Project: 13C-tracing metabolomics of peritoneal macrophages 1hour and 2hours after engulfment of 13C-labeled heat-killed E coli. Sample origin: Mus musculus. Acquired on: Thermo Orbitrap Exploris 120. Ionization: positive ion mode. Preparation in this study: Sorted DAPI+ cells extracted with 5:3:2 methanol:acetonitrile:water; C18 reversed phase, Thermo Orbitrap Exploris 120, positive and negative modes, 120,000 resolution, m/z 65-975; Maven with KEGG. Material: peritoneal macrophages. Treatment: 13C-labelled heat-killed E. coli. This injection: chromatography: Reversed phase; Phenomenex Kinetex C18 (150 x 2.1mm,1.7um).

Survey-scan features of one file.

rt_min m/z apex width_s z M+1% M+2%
1.95 231.251 6.1e4 1 - - -
1.96 85.076 1.6e5 2 - - -
1.96 132.035 1.2e5 7 - - -
1.96 429.273 1.1e5 2 - - -
1.96 319.152 7.9e4 4 - - -
1.96 379.173 7.1e4 7 - - -
1.96 269.211 7.1e4 17 - - -
1.96 353.195 6.6e4 9 - - -
1.96 362.217 6.3e4 5 - - -
1.96 314.196 5.4e4 5 - - -
1.96 132.531 4.2e5 13 - - -
1.96 343.212 1.5e5 18 - - -
1.96 384.290 1.1e5 1 - - -
1.96 272.258 8.0e4 2 - - -
1.96 339.180 5.7e4 8 - - -
1.97 245.211 1.8e5 4 - - -
1.97 186.222 1.7e5 2 - - -
1.97 297.170 1.1e5 3 - - -
1.97 267.193 1.0e5 2 - - -
1.97 388.306 8.5e4 1 - - -
1.97 281.175 8.0e4 5 - - -
1.97 269.175 6.7e4 9 - - -
1.97 285.290 6.1e4 2 - - -
1.97 399.764 5.9e4 10 - - -
1.97 434.305 5.8e4 9 2 64 -
1.97 329.232 5.4e4 9 - - -
1.97 227.201 3.1e5 4 1 15 -
1.97 316.212 8.3e4 4 - - -
1.97 244.263 7.8e4 3 - - -
1.97 224.988 7.7e4 27 - - -
1.98 321.167 2.1e5 2 - - -
1.98 299.185 2.0e5 3 - - -
1.98 344.280 1.6e5 2 - - -
1.98 344.243 1.2e5 6 - - -
1.98 215.164 1.0e5 2 - - -
1.98 343.296 5.7e5 2 1 21 -
1.98 502.293 4.8e5 2 1 27 -
1.98 288.290 1.8e5 2 - - -
1.98 365.278 1.7e5 2 - - -
1.98 214.180 1.6e5 2 - - -
1.98 197.154 1.2e5 6 - - -
1.98 358.222 1.1e5 7 - - -
1.98 236.162 9.3e4 2 - - -
1.98 344.207 5.8e4 7 - - -
1.98 99.081 5.4e4 4 - - -
1.98 381.189 8.0e4 9 - - -
1.99 246.152 1.1e6 2 1 13 4
1.99 298.274 1.4e5 2 - - -
1.99 249.162 1.1e5 2 - - -
1.99 227.164 9.3e4 3 - - -
1.99 372.238 7.5e4 10 - - -
1.99 163.112 3.9e5 2 1 11 -
1.99 530.324 2.5e5 3 1 29 -
1.99 323.184 1.2e5 5 - - -
1.99 235.114 1.0e5 2 - - -
1.99 414.321 7.2e4 2 - - -
1.99 388.233 6.8e4 6 - - -
1.99 400.233 6.7e4 8 - - -
1.99 355.211 6.5e4 9 - - -
1.99 357.227 6.3e4 6 - - -
2.00 230.248 6.5e5 2 1 17 -
2.00 216.141 2.1e5 10 - - -
2.00 277.128 1.6e5 2 - - -
2.00 214.601 9.9e4 2 - - -
2.00 428.194 9.7e4 2 - - -
2.00 195.138 8.6e4 8 - - -
2.00 374.254 8.5e4 5 - - -
2.00 385.168 7.7e4 1 - - -
2.00 301.201 7.7e4 2 - - -
2.00 346.259 7.4e4 10 - - -
2.00 416.264 7.0e4 9 - - -
2.00 225.185 6.5e4 8 - - -
2.00 349.162 6.5e4 8 - - -
2.00 415.194 5.7e4 3 - - -
2.00 313.237 9.3e5 2 1 20 -
2.00 299.110 4.1e5 2 - - -
2.00 213.600 1.9e5 2 2 19 -
2.00 379.209 1.8e5 8 1 23 -
2.00 370.295 1.5e5 2 - - -
2.00 322.186 1.4e5 1 - - -
2.00 234.114 9.6e4 2 - - -
2.00 360.238 9.5e4 7 - - -
2.00 185.117 9.4e4 2 - - -
2.00 426.194 8.5e4 2 - - -
2.00 393.188 7.3e4 7 - - -
2.00 526.314 6.7e4 11 - - -
2.00 411.189 6.1e4 2 - - -
2.00 383.205 6.0e4 9 - - -
2.00 451.194 5.8e4 3 - - -
2.00 414.249 5.7e4 9 - - -
2.01 450.343 1.7e5 2 - - -
2.01 326.215 1.6e5 1 - - -
2.01 277.216 1.4e5 2 - - -
2.01 335.183 1.3e5 7 - - -
2.01 327.141 1.2e5 2 - - -
2.01 348.274 1.1e5 2 - - -
2.01 443.240 1.1e5 2 - - -
2.01 376.306 1.0e5 2 - - -
2.01 425.251 9.5e4 6 - - -
2.01 386.254 9.0e4 11 - - -
2.01 395.204 7.4e4 7 - - -
2.01 426.171 6.8e4 2 - - -
2.01 350.217 5.4e4 1 - - -
2.01 223.988 6.5e5 36 - - -
2.01 340.231 2.7e5 2 - - -
2.01 365.193 1.9e5 8 - - -
2.01 251.128 1.9e5 2 - - -
2.01 397.325 1.5e5 11 1 24 -
2.01 325.201 1.2e5 7 - - -
2.01 369.225 1.1e5 10 - - -
2.01 402.249 8.9e4 6 - - -
2.01 253.180 8.5e4 12 - - -
2.01 375.178 6.7e4 8 - - -
2.01 333.167 6.6e4 8 - - -
2.01 391.173 5.7e4 7 - - -
2.02 109.522 2.6e5 32 - - -
2.02 293.172 1.2e5 4 - - -
2.02 155.143 9.3e4 6 - - -
2.02 342.228 8.8e4 6 - - -
2.02 233.117 8.8e4 2 - - -
2.02 318.300 7.6e4 2 - - -
2.02 155.107 7.5e4 4 - - -
2.02 437.214 5.6e4 10 - - -
2.02 302.305 3.6e5 2 1 20 -
2.02 363.178 1.1e5 9 - - -
2.02 407.204 1.0e5 9 - - -
2.02 136.022 7.7e4 3 - - -
2.02 272.258 2.0e5 1 - - -
2.02 351.178 9.5e4 8 - - -
2.02 69.070 9.2e4 1 - - -
2.02 385.183 7.8e4 2 - - -
2.02 374.342 6.5e4 2 - - -
2.02 241.216 6.4e4 5 - - -
2.02 345.167 5.6e4 5 - - -
2.03 351.214 2.4e5 9 - - -
2.03 261.110 1.4e5 2 - - -
2.03 347.183 1.3e5 5 - - -
2.03 228.196 7.9e5 2 1 12 -
2.03 250.178 6.2e5 2 1 12 -
2.03 349.199 2.2e5 8 - - -
2.03 377.193 1.1e5 8 - - -
2.03 423.235 1.1e5 8 - - -
2.03 399.361 1.1e5 1 - - -
2.03 354.932 9.8e4 21 - - -
2.03 211.169 8.3e4 9 - - -
2.03 270.316 7.7e4 2 - - -
2.03 359.183 5.9e4 4 - - -
2.04 416.337 2.4e5 2 - - -
2.04 321.204 1.0e5 6 - - -
2.04 214.253 8.8e4 6 - - -
2.04 381.226 8.5e4 10 - - -
2.04 265.180 7.2e4 4 - - -
2.04 90.008 6.9e4 5 - - -
2.04 282.279 7.9e5 2 1 20 -
2.04 128.118 1.9e5 1 - - -
2.04 126.103 1.7e5 1 - - -
2.04 391.209 1.5e5 8 - - -
2.04 449.215 6.0e4 6 - - -
2.05 213.146 1.1e6 2 1 11 -
2.05 372.311 9.5e5 2 1 24 -
2.05 374.326 2.2e5 2 1 25 -
2.05 191.164 1.4e5 2 - - -
2.05 386.358 1.1e5 2 - - -
2.05 409.220 9.1e4 9 - - -
2.05 481.309 1.8e5 1 1 33 -
2.05 223.064 1.5e5 1 - - -
2.05 395.241 1.1e5 9 - - -
2.05 388.269 9.2e4 9 - - -
2.05 356.243 9.1e4 8 - - -
2.05 463.230 6.5e4 7 - - -
2.05 340.357 6.0e4 4 - - -
2.06 409.162 4.4e5 1 1 27 -
2.06 387.180 2.1e5 2 1 24 -
2.06 404.207 1.7e5 2 - - -
2.06 223.169 6.7e4 7 - - -
2.06 135.081 5.5e4 1 - - -
2.06 284.295 7.0e5 2 1 18 -
2.06 301.075 3.1e5 2 - - -
2.06 442.353 2.1e5 2 1 31 -
2.06 337.199 1.6e5 5 - - -
2.06 435.236 9.9e4 9 - - -
2.07 151.075 2.0e5 2 - - -
2.07 339.217 1.8e5 4 - - -
2.07 203.201 1.7e5 1 - - -
2.07 421.220 1.2e5 8 - - -
2.07 616.177 1.1e5 5 - - -
2.07 389.193 9.7e4 7 - - -
2.07 210.185 8.5e4 2 - - -
2.07 281.247 7.2e4 13 - - -
2.07 313.237 1.0e6 2 1 19 -
2.07 398.327 5.2e5 2 1 26 -
2.07 361.199 2.2e5 4 - - -
2.07 689.560 2.0e5 17 1 44 -
2.07 277.216 1.6e5 2 - - -
2.07 376.306 1.1e5 2 - - -
2.07 185.117 9.1e4 2 - - -
2.07 255.196 8.3e4 4 - - -
2.07 211.133 8.3e4 2 - - -
2.07 348.274 8.2e4 2 - - -
2.07 342.373 7.7e4 6 - - -
2.07 411.189 7.0e4 1 - - -
2.07 387.168 6.8e4 1 - - -
2.07 185.190 6.0e4 2 - - -
2.07 304.300 5.9e5 2 1 24 -
2.07 302.305 3.4e5 2 1 24 23
2.07 375.213 2.6e5 3 - - -
2.07 260.168 2.1e5 2 - - -
2.07 393.225 1.7e5 9 - - -
2.07 305.172 1.4e5 4 - - -
2.07 767.435 1.4e5 1 - - -
2.07 283.191 1.3e5 2 - - -
2.07 192.138 1.2e5 2 - - -
2.07 358.259 9.4e4 6 - - -
2.07 369.204 8.9e4 2 - - -
2.07 465.246 7.5e4 9 - - -
2.07 237.185 7.3e4 12 - - -
2.07 491.262 6.6e4 10 - - -
2.07 430.280 6.2e4 10 - - -
2.07 451.231 5.5e4 9 - - -
2.08 448.342 9.1e5 2 1 29 -
2.08 341.196 1.5e5 2 - - -
2.08 328.248 9.5e4 4 - - -
2.08 397.258 8.7e4 11 - - -
2.08 273.242 6.3e4 5 - - -
2.08 333.204 1.8e5 4 - - -
2.08 419.241 1.5e5 11 - - -
2.08 756.554 1.5e5 16 - - -
2.08 255.232 1.3e5 6 - - -
2.08 449.251 1.3e5 11 - - -
2.08 403.209 1.1e5 10 - - -
2.08 243.195 6.1e4 2 - - -
2.08 345.204 5.5e4 2 - - -
2.08 467.298 5.4e4 2 - - -
2.09 371.327 5.7e5 2 1 21 -
2.09 424.342 4.6e5 2 1 29 -
2.09 363.214 3.4e5 3 1 26 -
2.09 393.309 3.1e5 2 - - -
2.09 341.232 1.9e5 3 - - -
2.09 377.230 1.8e5 13 - - -
2.09 311.222 1.5e5 9 - - -
2.09 225.149 1.2e5 1 - - -
2.09 414.285 1.0e5 12 - - -
2.09 285.206 8.7e4 3 - - -
2.09 370.259 7.8e4 10 - - -
2.09 373.199 7.3e4 8 - - -
2.09 279.156 7.2e4 2 - - -
2.09 267.196 5.7e4 7 - - -
2.09 307.188 1.5e5 2 - - -
2.09 386.327 1.4e5 2 - - -
2.09 447.235 9.9e4 11 - - -
2.09 382.259 8.8e4 4 - - -
2.09 437.251 8.5e4 11 - - -
2.09 299.183 7.9e4 2 - - -
2.09 419.204 7.8e4 8 - - -
2.09 417.225 7.7e4 5 - - -
2.09 474.358 7.1e4 2 - - -
2.09 398.254 7.0e4 11 - - -
2.09 531.242 6.8e4 1 - - -
2.09 388.342 6.7e4 1 - - -
2.09 445.326 6.6e4 3 - - -
2.09 479.262 6.5e4 8 - - -
2.09 477.246 6.5e4 6 - - -
2.10 258.279 2.7e5 4 - - -
2.10 407.241 2.5e5 9 1 27 -
2.10 311.185 1.1e5 2 - - -
2.10 387.214 9.2e4 8 - - -
2.10 445.256 6.5e4 2 - - -
2.10 239.201 6.3e4 7 - - -
2.10 216.923 6.1e4 6 - - -
2.10 327.008 2.9e5 2 - - -
2.10 329.005 2.6e5 2 - - -
2.10 302.296 1.9e5 2 - - -
2.10 409.256 1.6e5 11 - - -
2.10 402.285 1.3e5 6 - - -
2.10 199.180 1.1e5 2 - - -
2.10 331.002 1.0e5 1 - - -
2.10 319.188 9.8e4 4 - - -
2.10 297.206 9.4e4 6 - - -
2.10 330.264 7.7e4 3 - - -
2.10 709.515 6.9e4 4 - - -
2.10 336.223 6.6e4 1 - - -
2.10 316.343 5.5e4 1 - - -
2.10 359.220 5.5e4 2 - - -
2.11 365.231 1.4e5 12 - - -
2.11 384.275 1.4e5 12 - - -
2.11 457.204 7.0e4 2 - - -
2.11 505.278 6.4e4 11 - - -
2.11 253.216 5.5e4 8 - - -
2.11 298.347 3.0e5 2 - - -
2.11 110.522 1.8e5 6 - - -
2.11 767.435 1.8e5 1 - - -
2.11 452.249 7.9e4 2 - - -
2.11 554.273 7.0e4 2 - - -
2.12 295.118 2.7e5 2 - - -
2.12 501.296 2.6e5 1 - - -
2.12 545.286 2.2e5 1 - - -
2.12 499.281 2.1e5 1 - - -
2.12 505.181 1.9e5 2 1 31 -
2.12 450.358 1.7e5 3 - - -
2.12 515.275 1.5e5 2 - - -
2.12 542.323 1.4e5 2 - - -
2.12 336.278 1.2e5 6 - - -
2.12 76.039 1.2e5 4 - - -
2.12 428.396 1.1e5 1 - - -
2.12 527.275 1.0e5 1 - - -
2.12 112.520 1.0e5 4 - - -
2.12 355.248 7.9e4 14 - - -
2.12 343.248 7.9e4 2 - - -
2.12 433.220 7.8e4 9 - - -
2.12 456.295 7.3e4 12 - - -
2.12 442.280 7.0e4 8 - - -
2.12 108.060 5.9e4 1 - - -
2.12 458.254 8.2e5 1 1 29 -
2.12 281.138 7.7e5 2 1 18 -
2.12 814.688 4.8e5 24 1 34 -
2.12 429.399 4.8e5 2 - - -
2.12 867.372 4.7e5 2 1 56 -
2.12 752.560 4.6e5 20 - - -
2.12 446.254 3.1e5 2 - - -
2.12 397.201 3.0e5 2 1 21 -
2.12 517.291 3.0e5 1 - - -
2.12 750.544 2.7e5 32 1 54 -
2.12 476.264 2.6e5 1 - - -
2.12 119.084 2.6e5 2 - - -
2.12 119.086 2.1e5 2 - - -
2.12 473.265 1.9e5 2 - - -
2.12 427.392 1.7e5 2 - - -
2.12 540.307 1.6e5 2 - - -
2.12 172.170 1.5e5 2 - - -
2.12 94.600 1.5e5 1 - - -
2.12 135.081 1.5e5 1 - - -
2.12 555.318 1.4e5 2 - - -
2.12 760.576 1.3e5 19 - - -
2.12 495.152 1.3e5 2 - - -
2.12 299.149 1.3e5 1 - - -
2.12 255.582 1.2e5 1 - - -
2.12 777.563 1.1e5 15 - - -
2.12 549.380 1.1e5 2 - - -
2.12 701.559 1.1e5 12 - - -
2.12 354.285 9.9e4 11 - - -
2.12 235.133 9.8e4 2 - - -
2.12 271.188 9.6e4 1 - - -
2.12 151.112 9.6e4 2 - - -
2.12 791.542 9.4e4 9 - - -
2.12 411.273 8.7e4 13 - - -
2.12 567.318 8.7e4 2 - - -
2.12 488.301 8.2e4 2 - - -
2.12 103.803 7.7e4 1 - - -
2.12 385.259 7.6e4 7 - - -
2.12 109.299 7.4e4 1 - - -
2.12 515.137 7.2e4 1 - - -
2.12 746.572 7.0e4 3 - - -
2.12 493.278 6.7e4 7 - - -
2.12 327.271 6.5e4 7 - - -
2.12 255.195 6.1e4 1 - - -
2.12 279.196 6.1e4 5 - - -
2.12 207.174 5.7e4 3 - - -
2.12 439.267 5.7e4 8 - - -
2.13 758.570 9.6e5 21 - - -
2.13 700.528 5.8e5 18 1 44 -
2.13 407.346 3.5e5 18 2 55 -
2.13 295.190 2.4e5 2 - - -
2.13 807.574 2.1e5 21 - - -
2.13 527.367 2.1e5 1 - - -
2.13 330.337 1.7e5 2 - - -
2.13 462.248 1.3e5 2 - - -
2.13 444.238 1.1e5 1 - - -
2.13 293.211 1.0e5 9 - - -
2.13 343.267 8.2e4 14 - - -
2.13 311.258 6.3e4 4 - - -
2.13 354.264 6.1e4 2 - - -
2.13 794.570 4.1e5 19 1 51 -
2.13 398.340 4.1e5 14 - - -
2.13 811.669 3.8e5 22 1 53 -
2.13 253.264 3.2e5 6 - - -
2.13 386.290 1.7e5 12 - - -
2.13 353.299 1.4e5 4 - - -
2.13 507.831 1.3e5 2 - - -
2.13 530.324 1.2e5 2 - - -
2.13 764.523 8.9e4 12 - - -
2.13 835.606 7.0e4 11 - - -
2.14 768.554 6.0e5 16 1 44 -
2.14 483.340 3.5e5 2 2 48 -
2.14 546.488 2.6e5 13 1 41 -
2.14 505.353 2.5e5 2 2 53 -
2.14 405.225 1.8e5 11 - - -
2.14 485.818 1.6e5 2 2 60 -
2.14 383.243 1.2e5 4 - - -
2.14 444.369 9.5e4 1 - - -
2.14 816.553 8.7e4 3 - - -
2.14 770.596 7.9e4 7 - - -
2.14 267.232 7.5e4 2 - - -
2.14 787.669 7.4e4 18 - - -
2.14 757.558 7.2e4 19 - - -
2.14 412.269 6.6e4 10 - - -
2.14 416.396 9.8e5 2 - - -
2.14 414.389 4.2e5 2 1 42 -
2.14 201.185 2.8e5 2 - - -
2.14 814.548 1.6e5 1 - - -
2.14 369.263 1.5e5 12 - - -
